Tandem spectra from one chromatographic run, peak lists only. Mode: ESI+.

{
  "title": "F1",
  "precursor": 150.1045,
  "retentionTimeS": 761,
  "data": {"150.1032": 1000, "109.0759": 114, "132.0464": 89, "80.0494": 85, "124.0858": 77}
}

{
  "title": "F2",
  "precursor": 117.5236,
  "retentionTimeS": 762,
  "data": {"113.9640": 1000, "75.9507": 895, "76.9322": 790, "92.9461": 737, "115.9634": 737}
}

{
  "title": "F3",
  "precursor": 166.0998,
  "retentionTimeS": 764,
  "data": {"166.1003": 1000, "83.0574": 197, "84.0436": 129, "85.0402": 116, "138.0676": 116, "124.0945": 102, "82.0659": 99, "149.0114": 82, "124.0340": 78, "125.0918": 61, "126.0900": 61}
}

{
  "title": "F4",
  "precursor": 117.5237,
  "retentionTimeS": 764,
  "data": {"76.9359": 1000, "95.9535": 717}
}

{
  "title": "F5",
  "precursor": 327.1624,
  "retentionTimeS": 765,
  "data": {"327.1647": 1000, "261.8964": 717, "263.8932": 665, "243.8877": 375, "279.9052": 300, "256.8994": 212, "285.1110": 208, "281.8990": 202, "297.1189": 199, "233.8967": 166, "238.8778": 160, "262.9072": 153, "325.1239": 130, "239.0748": 127, "158.9646": 124, "235.8934": 121, "270.0968": 114, "251.9102": 107, "300.9113": 107, "228.8932": 101, "284.9095": 101, "196.8638": 98, "229.0489": 98, "308.1535": 94, "306.9192": 88, "84.0441": 85, "272.0964": 85, "90.9791": 81}
}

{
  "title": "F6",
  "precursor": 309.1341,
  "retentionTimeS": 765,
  "data": {"309.1318": 1000, "82.9460": 94, "99.0454": 87, "184.8542": 87, "85.0634": 84, "242.0695": 84, "180.8716": 81, "134.9729": 77, "286.1177": 74, "238.9218": 70, "186.1268": 64, "197.1549": 64, "240.0620": 64, "266.0626": 57, "111.1155": 54, "265.1446": 40}
}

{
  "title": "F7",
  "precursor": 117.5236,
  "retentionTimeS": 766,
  "data": {"112.9563": 1000, "76.9367": 414, "76.0393": 396, "93.9494": 310}
}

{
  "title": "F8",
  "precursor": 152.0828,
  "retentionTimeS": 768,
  "data": {"152.0802": 1000, "110.0588": 265, "123.0911": 248, "112.0734": 221, "135.1114": 212, "124.0763": 203, "134.0505": 203, "111.0902": 195, "135.9285": 195, "134.0701": 97}
}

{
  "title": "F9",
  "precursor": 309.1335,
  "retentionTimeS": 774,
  "data": {"309.1291": 1000, "179.1880": 142, "90.9794": 132, "158.9674": 125, "82.9442": 102, "291.1803": 95, "219.1074": 85, "155.0160": 78, "272.8947": 78, "283.2474": 75, "184.8939": 64, "242.9124": 64, "283.8882": 44}
}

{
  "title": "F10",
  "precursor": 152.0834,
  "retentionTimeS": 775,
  "data": {"152.0815": 1000, "134.0735": 192, "133.0835": 187, "124.0601": 181, "83.0588": 154, "123.0945": 115, "95.0615": 104, "136.0772": 104, "82.9436": 93, "139.9909": 82, "109.9174": 60}
}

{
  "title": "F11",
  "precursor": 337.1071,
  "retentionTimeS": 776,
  "data": {"337.1078": 1000, "308.8369": 167, "273.0515": 153, "161.0764": 104, "151.1075": 90, "293.1337": 90, "322.3214": 90, "138.0543": 77, "270.8545": 77, "335.2146": 77, "190.9151": 72}
}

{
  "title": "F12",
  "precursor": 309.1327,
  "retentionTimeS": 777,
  "data": {"309.1339": 1000, "123.1025": 209, "267.1056": 122, "281.1289": 103, "264.8651": 99, "270.2850": 84, "296.1902": 76, "210.0768": 57, "122.9154": 53, "184.8888": 53, "263.9556": 49}
}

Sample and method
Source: Citrus sinensis
MS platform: maXis 4G
Preparation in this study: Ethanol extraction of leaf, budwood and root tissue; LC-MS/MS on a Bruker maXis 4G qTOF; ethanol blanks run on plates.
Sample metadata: extract: ethanol; genotype: rootstock Sour Orange; strain: Parson Brown scion; health: Survivor; material: Roots; setting: orchard grove; disease rating: 1.5
Study: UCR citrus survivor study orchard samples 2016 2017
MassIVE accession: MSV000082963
